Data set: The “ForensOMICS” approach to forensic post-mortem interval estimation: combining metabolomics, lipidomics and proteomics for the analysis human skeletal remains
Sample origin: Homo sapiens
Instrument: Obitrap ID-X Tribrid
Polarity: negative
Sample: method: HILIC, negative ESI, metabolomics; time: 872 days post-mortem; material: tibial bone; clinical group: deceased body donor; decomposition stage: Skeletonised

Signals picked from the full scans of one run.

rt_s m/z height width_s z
281 562.518 2.5e6 7 1
284 382.309 3.0e5 5 1
291 575.466 3.2e6 6 1
291 621.471 3.6e5 6 1
301 553.481 3.0e5 7 -
306 647.484 5.1e5 6 -
307 579.497 8.4e6 6 1
308 575.466 4.2e6 14 1
308 621.471 3.7e5 18 1
318 553.481 4.0e5 6 1
321 719.532 1.7e6 7 1
322 873.667 4.2e5 7 1
322 579.497 1.0e7 6 1
322 647.484 6.1e5 7 1
329 745.547 9.8e5 6 1
332 479.372 5.1e5 6 1
333 564.425 3.0e5 8 1
336 531.440 7.0e5 20 1
346 557.455 2.8e6 10 1
346 603.461 3.8e5 7 1
350 572.430 5.6e6 5 1
355 733.548 1.4e6 6 1
359 826.557 5.0e5 6 1
366 763.559 5.7e5 6 1
367 533.455 9.5e5 7 1
370 951.230 3.2e5 5 1
379 559.471 3.5e6 8 1
379 605.476 5.4e5 7 -
382 508.347 3.2e5 129 1
384 906.612 1.6e6 5 1
384 533.455 9.9e5 13 1
387 1173.756 3.3e5 6 -
389 747.563 3.5e7 6 1
389 815.550 3.5e6 7 1
389 883.537 9.6e5 8 -
389 737.535 5.4e5 7 1
389 687.538 5.3e5 6 1
389 799.527 3.4e5 7 1
390 877.520 3.7e5 7 1
390 951.524 3.6e5 9 1
391 884.540 4.5e5 7 -
391 1175.770 3.1e5 7 1
396 773.578 5.6e5 7 1
398 724.607 3.8e5 6 1
398 623.450 3.1e5 5 1
405 559.471 5.4e6 21 1
405 605.476 1.0e6 13 1
406 627.458 3.5e5 18 1
407 668.454 7.7e5 6 1
407 554.477 4.4e6 5 1
407 544.448 2.2e6 6 1
407 571.467 1.7e6 6 1
407 698.582 4.4e5 7 1
407 622.464 3.7e5 6 1
409 708.612 7.3e5 6 1
409 828.573 3.5e5 6 1
410 744.561 5.8e5 6 1
411 817.566 5.7e5 6 1
411 509.455 4.0e5 6 1
412 749.578 4.7e6 6 1
413 581.476 1.1e6 6 1
413 603.458 3.7e5 6 1
413 535.471 5.8e6 6 1
414 867.744 3.2e5 6 1
414 1071.956 3.0e5 5 1
414 580.492 5.1e6 5 1
414 597.482 1.7e6 6 1
414 694.469 8.3e5 6 1
414 648.479 3.4e5 6 1
414 981.830 3.0e5 6 1
415 570.463 2.2e6 6 -
415 572.461 6.8e5 6 1
420 761.578 2.0e6 6 1
423 965.798 3.9e5 6 1
423 860.622 3.2e5 6 1
423 561.486 2.8e7 5 1
423 607.492 4.9e6 5 1
423 1123.981 1.7e6 4 1
423 629.474 1.5e6 6 1
423 893.759 9.4e5 5 1
423 1007.845 8.4e5 6 1
423 697.461 7.3e5 7 1
423 597.463 5.7e5 5 1
423 691.444 4.8e5 6 1
423 1145.961 3.0e5 4 1
426 720.485 3.0e5 4 1
428 606.508 2.5e6 5 1
428 596.479 2.4e6 4 1
428 623.498 2.1e6 3 1
428 556.492 3.6e5 5 1
428 546.464 3.1e5 4 1
429 394.261 9.1e5 7 1
430 491.357 5.8e6 231 -
430 367.242 1.4e6 6 1
430 658.397 5.1e5 67 1
430 691.534 4.5e5 6 1
430 873.714 4.2e5 6 1
430 871.699 3.8e5 5 1
430 416.282 3.5e5 7 1
432 508.347 3.8e5 71 1
434 535.471 6.0e5 6 1
435 562.490 2.8e6 6 -
435 607.492 1.5e6 6 1
435 659.571 6.7e5 3 1
435 1007.845 3.1e5 6 -
435 492.360 2.1e6 219 1
436 489.393 5.8e5 7 1
437 682.469 5.2e5 6 1
438 568.492 3.3e6 6 1
438 558.464 1.7e6 5 1
438 585.482 1.2e6 6 1
439 607.456 6.9e5 4 1
439 588.474 6.1e5 5 1
440 598.503 9.3e5 5 1
440 615.493 3.0e5 5 1
443 702.505 3.5e5 5 1
443 934.643 3.8e5 6 1
444 594.508 3.7e5 6 1
445 549.487 5.0e5 6 1
446 582.508 3.9e5 6 1
449 775.594 6.3e6 6 1
449 843.581 1.0e6 6 1
450 911.568 3.1e5 6 1
450 875.730 3.7e5 14 1
453 519.404 4.4e5 5 1
455 801.610 5.3e5 6 1
458 716.521 4.4e5 7 1
459 481.329 3.4e5 32 1
464 696.485 2.7e6 7 1
465 572.480 1.3e7 7 1
465 599.498 7.0e6 8 1
465 650.495 2.8e6 6 1
465 1109.989 1.8e6 5 1
465 1120.018 1.2e6 4 1
465 621.518 7.9e5 7 1
465 536.502 5.2e5 5 1
465 582.508 7.0e7 5 1
468 777.610 1.1e6 6 1
471 676.514 4.5e5 10 1
471 608.524 6.2e6 5 1
471 598.495 2.7e6 5 -
471 722.501 6.7e5 4 1
472 625.514 1.5e6 5 1
472 1101.012 4.5e5 4 -
473 1127.027 1.1e6 5 -
473 537.487 3.3e6 6 1
473 631.489 2.3e6 6 1
473 583.492 1.1e6 5 1
474 599.479 1.2e6 5 -
474 601.477 3.8e5 5 1
475 563.502 4.0e7 6 1
475 609.507 1.1e7 5 1
475 1128.013 4.7e6 5 1
475 1101.998 1.4e6 5 1
475 699.477 9.2e5 8 1
475 693.460 7.7e5 7 1
475 1149.993 6.8e5 5 1
475 1009.861 1.3e6 5 1
475 895.775 1.2e6 6 1
475 967.814 4.5e5 5 1
475 862.638 3.1e5 6 1
476 661.586 5.5e5 5 1
482 596.524 3.4e5 6 1
484 584.523 6.8e6 5 1
484 574.495 3.1e6 5 1
484 601.514 1.7e6 5 1
484 698.501 7.5e5 5 1
484 652.511 4.9e5 5 1
486 581.432 4.0e5 5 1
488 481.329 3.6e5 60 1
488 508.347 3.2e5 72 -
490 559.344 3.1e5 60 -
491 875.730 4.8e5 15 1
491 710.501 3.2e5 5 1
492 596.524 2.9e6 5 1
492 586.495 1.6e6 5 1
492 613.514 9.9e5 5 1
492 853.689 3.3e5 22 1
493 962.674 3.0e5 5 1
495 584.524 2.5e6 6 1
495 574.495 1.2e6 6 1
495 601.514 7.0e5 6 1
500 803.626 3.4e6 6 1
500 610.539 5.8e5 6 1
500 473.398 1.6e6 5 1
500 871.612 5.4e5 6 1
501 731.439 3.1e5 75 -
502 855.656 4.0e6 5 1
502 923.643 6.2e5 6 1
505 829.641 2.7e6 5 1
505 897.628 4.6e5 5 1
515 627.529 2.7e6 6 1
515 724.517 8.4e5 6 1
515 678.526 8.3e5 5 1
516 610.539 1.2e7 5 1
516 600.511 5.3e6 6 1
518 743.581 1.2e6 13 1
520 843.656 1.1e6 6 1
520 636.555 1.6e6 5 1
520 653.545 5.5e5 6 1
520 662.571 4.6e5 6 1
521 626.526 8.3e5 5 -
522 632.487 4.5e5 4 1
523 817.641 9.5e5 5 1
523 356.279 3.3e5 6 1
524 829.690 8.7e5 20 1
524 688.586 3.7e5 8 1
527 591.533 3.5e5 5 1
529 855.705 1.6e6 9 1
529 565.518 4.3e5 6 1
531 602.526 6.7e5 5 1
531 629.545 3.5e5 5 1
532 612.555 1.3e6 5 1
533 1016.721 1.9e6 5 1
533 1084.708 4.2e5 5 1
536 990.706 2.0e6 5 1
536 1058.693 4.1e5 5 1
537 614.526 3.0e5 5 1
539 624.555 6.3e5 5 1
540 857.672 1.3e7 5 1
540 925.659 2.1e6 6 1
540 993.646 6.7e5 5 1
540 772.483 5.1e5 68 -
540 730.437 5.0e5 75 -
540 847.643 4.1e5 6 1
540 987.629 3.2e5 5 1
541 612.555 3.5e5 5 1
543 743.581 8.6e5 6 1
543 683.420 3.9e5 83 -
543 773.485 3.5e5 58 1
543 831.657 1.1e7 6 1
543 899.643 1.7e6 6 1
543 821.628 3.6e5 6 1
544 967.630 5.3e5 6 1
552 854.669 8.1e5 5 1
554 860.689 4.0e5 5 1
555 828.654 1.1e6 5 1
555 818.625 3.6e5 5 1
555 1004.721 3.4e5 5 1
557 833.671 5.8e5 5 1
557 622.575 4.3e5 6 1
558 655.561 1.4e6 10 -
559 628.542 2.8e6 5 1
559 706.557 4.0e5 5 1
559 752.547 3.2e5 5 -
559 638.570 6.6e6 5 1
560 690.602 8.4e6 5 1
560 680.573 3.4e6 5 -
560 857.720 2.4e6 18 1
560 707.592 1.5e6 5 1
560 758.589 5.9e5 5 1
560 804.579 4.3e5 5 1
561 681.576 2.0e6 8 1
561 925.707 3.0e5 18 -
562 913.659 4.4e5 5 1
563 664.586 5.5e6 5 1
563 845.672 2.4e6 6 1
563 654.558 2.4e6 6 -
563 656.559 9.0e5 11 1
563 732.573 3.6e5 5 1
568 527.445 2.0e7 5 1
572 640.586 4.3e5 5 1
572 700.599 3.5e5 5 1
572 1018.737 2.7e6 5 1
572 1086.724 6.3e5 5 1
572 710.627 6.2e5 5 1
572 1008.708 3.6e5 5 1
574 842.669 4.3e5 5 1
575 678.602 2.3e6 5 1
575 668.573 1.4e6 5 -
575 695.592 7.0e5 5 1
577 669.576 7.5e5 9 1
578 642.557 1.0e6 5 1
578 652.586 2.0e6 5 1
580 995.661 6.0e5 6 1
581 859.688 1.1e7 6 1
581 927.675 1.8e6 6 1
581 989.644 3.1e5 6 1
581 849.659 4.4e5 6 1
582 807.623 3.1e5 60 -
585 691.534 5.1e5 125 -
590 846.656 3.8e5 3 1
591 856.685 1.3e6 5 1
593 692.617 3.2e7 5 1
593 682.589 9.6e6 5 1
593 709.607 3.4e6 5 1
593 760.605 1.8e6 6 1
593 676.623 1.1e6 5 1
593 806.594 7.8e5 4 1
593 731.628 3.9e5 5 1
595 650.607 1.6e6 5 1
595 728.639 5.1e5 5 1
596 666.602 2.2e7 5 1
596 656.573 6.7e6 6 1
596 734.589 1.3e6 5 1
596 780.578 6.2e5 5 1
603 706.633 8.0e5 5 1
603 696.604 5.0e5 5 -
605 684.603 6.5e5 4 1
605 695.636 5.5e5 5 1
608 668.617 9.0e5 5 1
608 658.589 5.5e5 5 1
609 712.643 4.1e5 5 1
612 664.623 3.5e5 5 1
612 680.617 8.2e6 4 1
612 670.589 4.4e6 5 1
612 697.607 1.6e6 5 1
612 794.594 3.4e5 5 -
613 748.604 5.4e5 5 1
616 668.617 4.1e5 5 1
618 841.725 3.5e5 12 1
625 710.620 3.9e5 4 -
625 720.648 5.8e5 5 1
628 678.639 1.6e6 5 1
628 733.644 3.2e5 6 1
629 694.633 2.9e7 5 1
629 684.605 7.8e6 6 1
629 711.623 2.6e6 6 1
629 808.612 6.1e5 6 1
629 762.620 1.7e6 5 1
632 677.549 4.3e5 5 1
635 843.740 3.2e5 15 1
640 696.648 6.9e5 5 1
640 686.620 4.1e5 5 1
644 708.648 8.5e5 6 1
644 698.620 5.7e5 5 1
647 763.574 1.2e6 109 1
648 753.545 4.4e5 43 1
648 696.648 3.7e5 5 1
652 845.756 5.7e5 5 1
652 891.762 3.1e5 5 1
659 722.664 5.0e5 5 1
659 712.636 4.0e5 5 1
662 796.594 3.6e5 79 -
666 797.591 3.4e5 79 -
675 795.592 6.3e5 79 -
681 846.752 5.3e5 5 1
682 805.620 1.7e6 134 -
685 806.623 1.1e6 116 -
685 873.607 3.3e5 77 -
699 836.615 5.0e5 118 -
699 807.623 4.8e5 110 -
728 835.612 7.1e5 123 -
750 1053.881 3.1e6 5 1
754 878.662 1.2e6 125 1
760 877.659 1.8e6 133 -
766 867.631 3.8e5 25 1
784 867.631 3.4e5 11 1
797 919.706 1.1e6 53 1
